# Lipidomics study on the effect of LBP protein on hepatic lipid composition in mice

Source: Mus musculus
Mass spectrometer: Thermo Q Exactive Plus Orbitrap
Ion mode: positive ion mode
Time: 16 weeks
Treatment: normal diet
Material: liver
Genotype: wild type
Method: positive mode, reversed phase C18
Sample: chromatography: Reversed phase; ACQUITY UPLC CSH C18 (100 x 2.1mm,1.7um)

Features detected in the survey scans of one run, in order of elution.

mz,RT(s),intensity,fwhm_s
1006.883,984,5.2e5,7
992.869,984,4.9e5,9
934.789,984,2.0e5,7
937.802,984,1.9e5,15
998.821,984,1.3e5,7
228.269,984,9.8e4,17
995.737,984,8.6e4,6
230.176,984,8.3e4,20
323.222,984,7.8e4,13
446.349,984,7.4e4,13
415.213,984,7.1e4,82
362.927,984,6.4e4,7
430.916,984,6.2e4,8
329.269,984,5.8e4,8
799.681,986,1.0e6,6
773.665,986,7.1e5,6
838.788,986,1.5e5,9
278.221,986,1.0e5,7
464.375,986,7.3e4,32
904.831,987,4.8e5,10
890.820,987,3.8e5,6
269.248,987,1.8e5,113
284.296,987,1.7e5,93
911.670,987,1.6e5,4
283.228,987,1.1e5,116
861.769,987,1.0e5,11
644.497,987,6.6e4,11
538.166,989,3.2e5,406
209.155,989,1.5e5,118
215.129,989,1.1e5,375
972.804,990,6.4e5,5
280.163,990,5.4e5,161
338.343,990,4.5e5,62
962.706,990,3.9e5,8
255.233,990,3.7e5,141
601.521,990,3.3e5,7
392.289,990,3.1e5,142
342.310,990,2.0e5,54
291.196,990,1.6e5,163
463.149,990,1.6e5,28
265.217,990,1.5e5,177
223.134,990,1.0e5,25
265.004,990,1.0e5,87
341.270,990,1.0e5,69
213.186,990,1.0e5,126
1759.484,991,1.1e6,5
914.821,991,1.0e6,9
218.441,991,9.3e5,5
218.197,991,7.9e5,7
224.694,991,7.5e5,5
913.800,991,6.3e5,7
575.505,991,5.3e5,7
1740.528,991,5.2e5,5
954.848,991,5.2e5,5
935.687,991,4.7e5,7
224.945,991,4.7e5,4
219.429,991,4.6e5,7
269.227,991,4.5e5,8
218.447,991,4.5e5,7
940.821,991,4.3e5,7
1784.495,991,3.8e5,5
224.701,991,3.5e5,4
219.680,991,2.9e5,5
1002.842,991,2.8e5,8
1767.545,991,2.7e5,5
295.958,991,2.4e5,158
219.435,991,2.2e5,5
287.222,991,2.2e5,15
224.951,991,2.0e5,5
217.196,991,2.0e5,28
210.134,991,1.8e5,19
219.175,991,1.8e5,156
316.286,991,1.5e5,47
220.212,991,1.5e5,5
264.241,991,1.4e5,19
290.270,991,1.3e5,14
325.238,991,1.3e5,23
275.119,991,1.2e5,37
283.176,991,1.2e5,24
300.263,991,1.2e5,188
464.146,991,1.2e5,39
243.160,991,1.1e5,64
225.210,991,1.0e5,16
950.913,993,9.1e5,14
579.537,993,5.7e5,12
301.549,993,5.1e5,9
910.788,993,4.1e5,8
270.215,993,1.8e5,26
239.150,993,1.8e5,14
915.745,993,1.7e5,12
253.254,993,1.7e5,25
394.354,993,1.6e5,15
220.457,993,1.6e5,8
253.181,993,1.5e5,26
328.249,993,1.3e5,25
275.202,993,1.3e5,94
584.476,993,1.2e5,26
297.207,993,1.2e5,14
221.191,993,1.1e5,15
483.410,993,9.5e4,18
214.254,993,9.3e4,72
1006.884,994,9.7e5,6
976.831,994,9.5e5,9
714.622,994,9.4e5,6
369.353,994,5.7e5,6
969.735,994,5.0e5,10
911.803,994,4.7e5,16
722.649,994,3.4e5,6
1018.884,994,2.6e5,8
1033.903,994,2.4e5,5
607.569,994,1.9e5,14
353.270,994,1.8e5,258
220.206,994,1.7e5,14
277.911,994,1.6e5,177
283.264,994,1.5e5,155
229.108,994,1.3e5,22
356.289,994,1.2e5,14
225.222,994,1.2e5,69
211.134,994,1.1e5,26
257.176,994,1.1e5,36
237.149,994,1.1e5,58
330.301,994,1.0e5,56
974.819,995,6.6e5,14
1453.406,995,5.4e5,4
979.776,995,3.5e5,14
253.217,995,2.9e5,296
280.264,995,1.4e5,68
782.727,997,5.6e5,6
808.742,997,4.9e5,11
901.764,997,4.0e5,6
527.437,997,9.8e4,9
504.391,997,9.7e4,10
251.165,997,8.4e4,11
230.249,997,8.3e4,11
281.176,997,8.2e4,10
834.758,998,1.0e6,8
764.578,998,5.0e5,33
839.713,998,4.9e5,7
380.215,998,2.6e5,84
813.697,998,2.0e5,8
478.391,998,2.0e5,36
317.146,998,1.8e5,12
239.226,998,1.6e5,11
881.708,1000,3.0e5,6
331.161,1000,1.9e5,49
366.199,1000,1.6e5,35
873.734,1000,1.2e5,8
455.390,1000,1.1e5,10
220.935,1000,1.1e5,11
281.212,1000,1.0e5,12
469.406,1000,9.7e4,8
948.896,1000,9.0e4,8
963.919,1000,8.9e4,9
441.299,1000,7.6e4,10
647.462,1000,6.0e4,7
979.855,1001,1.9e5,8
972.752,1001,1.6e5,7
1020.898,1001,1.4e5,12
1034.916,1001,1.2e5,10
345.899,1001,9.4e4,10
982.884,1002,1.0e6,6
968.870,1002,8.7e5,6
1008.900,1002,6.1e5,7
946.738,1002,6.1e5,7
994.886,1002,5.7e5,7
912.807,1002,4.0e5,31
939.816,1002,3.4e5,6
966.831,1002,2.7e5,6
965.833,1002,2.5e5,6
981.792,1002,2.0e5,8
917.761,1002,1.8e5,7
760.867,1002,1.4e5,7
492.407,1002,1.2e5,12
241.144,1002,9.5e4,10
516.428,1002,8.2e4,8
295.264,1004,9.6e4,10
271.191,1004,9.3e4,8
263.202,1004,7.4e4,7
685.439,1004,6.9e4,7
462.148,1005,3.6e5,80
227.202,1005,1.7e5,155
369.353,1006,7.1e5,7
217.108,1006,5.5e5,153
384.336,1006,2.5e5,208
468.392,1006,2.2e5,50
212.441,1008,7.0e5,7
212.196,1008,6.9e5,7
263.238,1008,5.5e5,86
355.285,1008,5.4e5,51
603.536,1008,4.7e5,4
938.707,1008,3.9e5,7
205.087,1008,3.9e5,55
339.290,1008,3.3e5,12
941.830,1008,2.9e5,12
329.006,1008,2.6e5,141
460.365,1008,2.5e5,12
963.721,1008,2.1e5,8
314.279,1008,2.1e5,109
207.175,1008,1.7e5,15
329.233,1008,1.5e5,11
947.735,1009,1.0e6,7
956.865,1009,9.2e5,5
225.448,1009,7.8e5,5
225.204,1009,6.6e5,5
776.752,1009,6.1e5,5
978.845,1009,5.7e5,16
219.933,1009,5.6e5,5
973.750,1009,5.0e5,9
220.184,1009,4.4e5,5
282.280,1009,4.3e5,44
256.264,1009,4.2e5,77
271.228,1009,4.1e5,116
964.721,1009,3.8e5,7
937.703,1009,3.7e5,5
237.222,1009,3.6e5,43
750.562,1009,3.6e5,67
488.397,1009,3.4e5,26
482.407,1009,3.4e5,54
235.207,1009,3.2e5,107
245.227,1009,2.8e5,22
424.365,1009,2.8e5,11
474.381,1009,2.6e5,15
237.186,1009,2.5e5,18
537.169,1011,5.1e5,475
249.186,1011,3.0e5,23
518.407,1011,2.9e5,18
242.121,1011,2.9e5,11
357.301,1011,2.7e5,15
235.170,1011,2.6e5,40
328.322,1011,2.4e5,18
296.231,1011,2.2e5,44
940.831,1011,2.2e5,9
241.217,1011,1.9e5,19
209.082,1011,1.9e5,12
258.099,1012,2.9e5,23
226.952,1013,3.1e5,11
288.923,1013,1.9e5,11
614.574,1013,1.9e5,10
209.154,1013,1.5e5,11
1574.434,1015,1.0e6,5
774.882,1015,8.0e5,5
886.794,1015,4.5e5,11
413.268,1015,2.2e5,11
265.253,1015,1.2e5,11
760.224,1015,1.2e5,8
331.285,1015,1.0e5,8
587.546,1015,8.0e4,10
685.439,1015,7.4e4,8
225.150,1015,7.4e4,8
955.853,1016,5.1e5,15
947.751,1016,4.4e5,8
295.958,1016,1.9e5,11
216.924,1016,1.2e5,8
219.212,1016,1.1e5,8
613.563,1016,9.0e4,10
878.736,1016,8.8e4,7
213.186,1016,8.7e4,8
967.846,1016,8.1e4,6
345.899,1016,7.7e4,8
225.186,1016,7.6e4,8
957.791,1017,8.4e5,10
916.835,1017,8.1e5,6
883.717,1017,2.8e5,6
909.736,1017,2.7e5,6
311.127,1017,2.1e5,10
983.808,1017,1.8e5,8
938.904,1017,1.7e5,9
217.196,1017,1.5e5,7
227.201,1017,1.4e5,11
998.910,1017,1.3e5,10
445.122,1017,1.3e5,8
436.344,1017,1.2e5,10
304.249,1017,9.9e4,8
241.181,1017,8.7e4,8
399.327,1017,8.5e4,8
279.196,1017,7.7e4,7
207.139,1017,7.6e4,7
209.191,1017,7.2e4,6
919.776,1019,4.5e5,7
765.580,1019,3.1e5,10
992.963,1019,2.6e5,7
978.948,1019,2.6e5,6
331.162,1019,2.5e5,11
317.146,1019,2.5e5,11
478.391,1019,2.3e5,11
950.914,1019,2.3e5,10
964.929,1019,2.2e5,10
911.807,1019,2.0e5,8
366.200,1019,1.5e5,10
239.226,1019,1.4e5,11
452.396,1019,1.3e5,11
614.487,1019,1.2e5,10
223.170,1019,1.2e5,11
492.407,1019,1.2e5,8
469.406,1019,1.2e5,10
287.223,1019,1.1e5,8
874.741,1019,9.5e4,6
327.218,1019,8.2e4,8
278.221,1019,7.8e4,8
818.675,1020,2.1e5,8
275.119,1020,1.5e5,10
843.688,1020,1.4e5,8
804.706,1020,1.3e5,8
687.205,1020,1.1e5,10
325.239,1020,9.9e4,8
420.320,1020,9.2e4,7
1012.922,1020,9.2e4,8
309.243,1020,8.9e4,10
239.201,1020,8.7e4,10
516.428,1020,8.7e4,8
239.165,1020,6.7e4,7
502.412,1021,2.5e5,11
446.349,1021,8.5e4,10
1649.455,1023,7.5e5,4
824.322,1025,9.0e5,5
933.786,1025,6.0e5,23
311.223,1028,4.5e5,27
526.433,1031,3.3e5,11
914.706,1031,3.2e5,9
502.412,1031,3.2e5,11
954.849,1032,1.0e6,29
764.577,1032,4.0e5,11
750.561,1032,3.8e5,8
280.098,1032,3.0e5,9
380.215,1032,2.8e5,11
329.006,1032,1.7e5,8
959.807,1032,1.6e5,7
285.207,1032,1.4e5,8
916.835,1033,9.2e5,5
1676.498,1033,8.6e5,5
895.778,1033,6.4e5,5
918.848,1033,5.8e5,5
217.108,1033,4.2e5,11
885.736,1033,3.4e5,4
267.196,1033,3.3e5,9
980.867,1033,2.5e5,7
358.369,1033,2.3e5,8
979.625,1033,2.2e5,7
612.559,1033,1.8e5,8
859.718,1034,1.0e6,5
1645.526,1034,6.1e5,5
209.694,1034,5.4e5,5
280.163,1034,4.1e5,9
209.700,1034,3.8e5,5
209.945,1034,3.3e5,5
299.259,1034,3.0e5,11
293.212,1034,2.9e5,11
205.087,1034,2.3e5,9
265.217,1034,2.0e5,8
362.291,1034,1.9e5,7
223.170,1034,1.4e5,7
227.129,1036,2.4e5,8
327.009,1036,2.0e5,9
249.186,1036,1.6e5,8
277.217,1037,4.7e5,12
263.238,1037,3.4e5,9
452.396,1037,1.7e5,8
313.238,1039,2.7e5,9
900.752,1046,6.6e5,7
919.850,1047,9.8e5,5
925.748,1047,9.2e5,7
918.851,1047,7.0e5,4
827.784,1047,4.3e5,8
286.238,1047,3.3e5,8
216.701,1048,1.0e6,4
1732.562,1048,7.2e5,4
862.826,1048,6.4e5,5
216.708,1048,6.1e5,4
216.952,1048,5.1e5,5
229.144,1048,4.7e5,8
280.163,1048,4.6e5,7
482.406,1048,4.1e5,8
502.412,1048,3.8e5,8
283.191,1048,3.7e5,8
293.212,1048,3.7e5,7
214.437,1048,3.3e5,7
205.087,1048,3.2e5,7
339.290,1048,3.1e5,7
237.222,1048,2.8e5,7
235.206,1048,2.6e5,7
887.749,1050,9.9e5,5
263.238,1050,3.9e5,8
245.139,1050,3.1e5,8
855.744,1051,9.3e5,7
764.577,1052,5.0e5,7
797.745,1054,9.8e5,9
822.757,1055,8.6e5,9
864.809,1056,8.3e5,8
874.787,1056,6.3e5,19
663.458,1056,6.2e5,19
953.777,1059,8.5e5,10
221.445,1059,3.9e5,10
943.751,1060,5.0e5,5
1719.550,1061,3.8e5,5
1722.569,1061,3.7e5,12
242.122,1061,2.6e5,20
212.694,1061,1.8e5,5
1692.530,1062,8.3e5,5
566.625,1062,3.5e5,4
206.190,1062,3.1e5,4
